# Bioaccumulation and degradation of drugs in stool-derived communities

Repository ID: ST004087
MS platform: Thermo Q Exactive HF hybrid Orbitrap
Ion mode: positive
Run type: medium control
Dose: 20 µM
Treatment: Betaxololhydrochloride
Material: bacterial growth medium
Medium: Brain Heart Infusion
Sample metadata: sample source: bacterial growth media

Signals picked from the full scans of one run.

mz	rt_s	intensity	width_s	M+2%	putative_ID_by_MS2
113.964	20	3.1e7	1	2
103.956	20	1.5e7	1	-
121.966	20	1.2e7	1	-
114.092	20	9.7e6	1	-
105.954	20	6.4e6	1	-
210.197	20	6.3e6	1	-
139.963	20	5.7e6	2	5
116.107	20	5.5e6	1	-
123.965	20	5.1e6	1	-
144.982	21	1.8e8	1	46
214.090	21	1.1e8	1	4
287.889	21	3.2e7	2	9
328.916	21	2.9e7	3	11
159.969	21	2.6e7	2	4
305.899	21	1.5e7	2	11
359.819	21	7.0e6	2	5
182.985	21	1.3e8	7	14
163.133	21	1.0e7	13	-
186.981	21	8.6e6	6	11
180.990	21	7.7e6	7	-
139.988	21	5.7e6	6	36
132.102	23	1.0e7	6	-
97.969	23	4.8e6	5	-
459.241	24	7.4e6	2	-
431.209	24	7.7e6	2	-
211.087	24	5.2e6	2	-	C13H11N2O+
137.107	25	1.8e7	2	-	C8H13N2+
199.113	25	1.1e7	2	-
390.322	25	9.5e6	2	-
327.253	25	5.0e6	2	-
432.238	25	8.1e7	2	5
415.212	25	3.6e7	2	-
460.270	25	1.7e7	2	-	C26H38NO6+
362.290	25	8.3e6	2	-
149.117	25	4.9e6	2	-
123.092	25	2.1e7	2	-
211.144	26	1.2e8	2	1
109.076	26	9.0e7	2	1	C6H9N2+
110.020	26	3.6e7	2	-
328.915	26	2.5e7	2	11
98.512	26	2.3e7	2	-
121.068	26	2.1e7	2	4	C5H13OS+
287.889	26	1.4e7	2	8
352.096	26	1.3e7	2	-
138.995	26	1.1e7	7	-
84.081	26	8.8e6	1	-
102.128	26	8.7e6	5	-	C6H16N+
60.045	26	7.1e6	1	-
111.092	26	6.8e6	2	-
180.102	26	6.7e6	2	-
154.990	26	6.7e6	7	-
265.097	26	6.6e6	2	-
245.129	26	7.2e7	2	1
197.129	26	4.6e7	3	-
105.037	26	9.4e6	3	4
345.053	26	8.5e6	3	-
167.118	26	6.5e6	2	-
305.899	26	6.3e6	2	-
229.101	27	2.1e7	7	6	C10H17N2O2S+
152.071	27	8.6e6	7	5	C8H10NO2+
156.102	27	7.6e6	6	-	C8H14NO2+
144.048	27	6.9e6	5	-
153.102	27	1.3e7	6	-	C8H13N2O+
132.102	27	1.3e7	5	-
165.102	27	1.3e7	3	-	C9H13N2O+
329.025	27	5.1e6	4	-
338.080	28	6.8e6	6	-
142.086	28	1.0e7	7	-
141.959	29	1.5e7	4	-
96.045	29	7.5e6	6	-
198.185	29	8.2e6	16	-
197.001	30	5.0e6	3	-
241.155	30	1.0e7	4	-	C12H21N2O3+
125.071	30	4.9e6	8	-	C6H9N2O+
93.037	31	1.8e7	2	4
202.144	31	7.8e6	2	-	C10H20NO3+
98.512	31	6.4e6	5	-
114.055	31	7.5e6	3	-	C5H8NO2+
139.087	32	3.5e7	5	-	C7H11N2O+
195.113	32	1.3e7	4	-	C10H15N2O2+
309.087	32	4.9e6	2	-
132.102	32	1.3e7	13	-
110.020	32	1.1e7	2	-
227.139	32	8.7e6	3	-	C11H19N2O3+
181.097	32	5.7e6	4	-	C9H13N2O2+
79.022	32	5.5e7	1	-
86.060	32	2.3e7	2	-
430.201	32	1.4e7	2	3	C19H32N3O6S+
118.086	32	8.5e6	15	14
81.017	33	9.1e6	2	-
114.055	33	6.8e6	3	-	C5H8NO2+
100.076	33	1.0e8	4	-
261.123	33	1.1e7	3	-	cyclo(tyrosyl-prolyl), C14H16N2O3 [M+H]+
361.048	33	6.3e6	2	-
80.021	33	5.7e6	2	-
219.973	34	6.2e7	2	3
178.946	34	1.8e7	3	-
287.197	34	5.0e6	3	-
79.022	34	4.8e9	2	-
135.499	34	5.7e6	2	-
126.494	34	5.1e6	2	-
110.060	34	2.7e7	2	-	C6H8NO+
256.960	35	8.5e7	6	-
258.955	35	6.1e6	6	-
254.965	35	5.2e6	6	-
178.090	35	5.1e6	3	-
79.022	35	5.3e9	2	6
144.988	35	2.5e7	4	-
61.011	35	2.4e7	7	-
101.003	36	5.9e6	4	-
157.035	36	8.8e8	5	9	C4H13O2S2+
79.022	37	5.5e9	3	6
80.021	37	5.1e7	7	-
158.035	37	1.2e7	5	-
63.998	37	2.7e7	7	-
118.086	37	6.3e6	22	-
80.025	38	1.4e8	5	7
124.059	38	5.7e6	4	-
79.022	39	4.3e9	4	-
123.055	39	8.2e7	4	-	Nicotinamide, C6H6N2O [M+H]+
120.048	39	1.0e7	8	-
183.113	39	7.2e6	7	-	C9H15N2O2+
273.950	40	6.4e6	4	-
110.060	40	3.6e7	7	-	C6H8NO+
261.123	40	2.0e7	4	-	cyclo(tyrosyl-prolyl), C14H16N2O3 [M+H]+
79.027	41	8.7e6	5	-
79.024	41	2.1e7	3	-
169.097	41	8.0e6	5	-	C8H13N2O2+
182.129	41	6.3e6	8	-
218.139	41	5.2e6	5	-	C10H20NO4+
236.963	41	5.1e6	5	-
227.139	41	4.8e6	6	-	C11H19N2O3+
79.035	42	1.4e7	2	-
126.055	42	9.2e6	5	-	C6H8NO2+
199.108	42	9.1e6	4	-
167.082	42	5.8e6	3	-	C8H11N2O2+
79.017	42	7.9e6	3	-
79.034	42	6.7e6	2	-
80.025	43	3.1e7	2	-
86.060	43	3.1e7	3	-
155.082	43	7.9e6	4	-
79.022	43	1.1e9	3	-
146.081	43	2.2e7	3	-	C6H12NO3+
193.170	45	7.6e6	6	-	C12H21N2+
102.128	45	9.5e6	8	-	C6H16N+
98.060	46	7.0e6	3	-
110.020	46	5.5e6	18	-
182.985	47	3.0e7	16	-
179.154	47	1.4e7	6	-
79.022	47	3.5e8	5	-
314.208	47	1.0e7	6	-
140.071	47	9.3e6	8	-	C7H10NO2+
213.139	48	8.5e6	6	14	C14H17N2+
185.097	48	5.2e6	4	-
81.017	49	1.2e7	4	-
165.139	50	2.6e7	6	-	C10H17N2+
191.154	50	9.8e6	4	-	C12H19N2+
141.959	50	7.9e6	15	-
293.113	50	6.7e6	4	-
151.123	51	3.0e7	3	-	C9H15N2+
199.123	51	9.9e6	6	-	C13H15N2+
250.116	51	7.9e6	4	-
185.092	51	7.5e6	5	-
157.097	51	6.2e6	5	-	C7H13N2O2+
298.097	52	8.7e7	6	4	5'-methylthioadenosine, C11H15N5O3S [M+H]+
228.134	53	5.9e7	6	1	C10H18N3O3+
211.108	53	1.3e7	6	1	C10H15N2O3+
151.123	53	3.8e7	4	-	C9H15N2+
102.128	53	1.1e7	8	-	C6H16N+
124.087	53	7.1e6	12	-	C6H10N3+
213.123	53	5.9e6	9	-	C10H17N2O3+
88.112	54	5.4e6	10	-
243.134	54	1.0e7	5	-	C11H19N2O4+
262.119	55	5.5e6	6	-	C13H16N3O3+
185.107	55	1.1e7	6	-	C12H13N2+
308.222	56	1.0e9	4	2
77.055	56	1.2e7	4	-
186.076	57	5.2e6	7	-	C8H12NO4+
124.087	57	7.8e6	5	-	C6H10N3+
183.092	57	6.1e6	4	-
220.118	58	5.2e7	4	1	pantothenic acid, C9H17NO5 [M+H]+
225.123	59	1.1e7	9	-	C11H17N2O3+
242.150	59	6.3e7	9	-
199.108	59	3.0e7	7	1	C9H15N2O3+
86.097	59	5.0e6	18	-	C5H12N+
264.132	60	1.2e7	6	-
132.102	60	1.8e7	6	-	C6H14NO2+
411.260	60	1.6e7	6	-	C20H35N4O5+
175.108	60	1.1e7	5	-
185.092	61	1.1e7	6	-	C8H13N2O3+
330.202	61	9.1e6	11	-	C15H28N3O5+
276.134	61	6.9e6	8	-	C14H18N3O3+
214.119	62	1.1e7	7	-	C9H16N3O3+
124.039	63	2.9e7	4	-	C6H6NO2+
88.112	63	5.0e6	3	-
79.022	63	7.0e7	4	-
102.128	63	1.1e7	2	-	C6H16N+
77.056	63	6.8e6	4	-
79.022	64	5.0e7	3	-
77.055	65	1.1e7	4	-
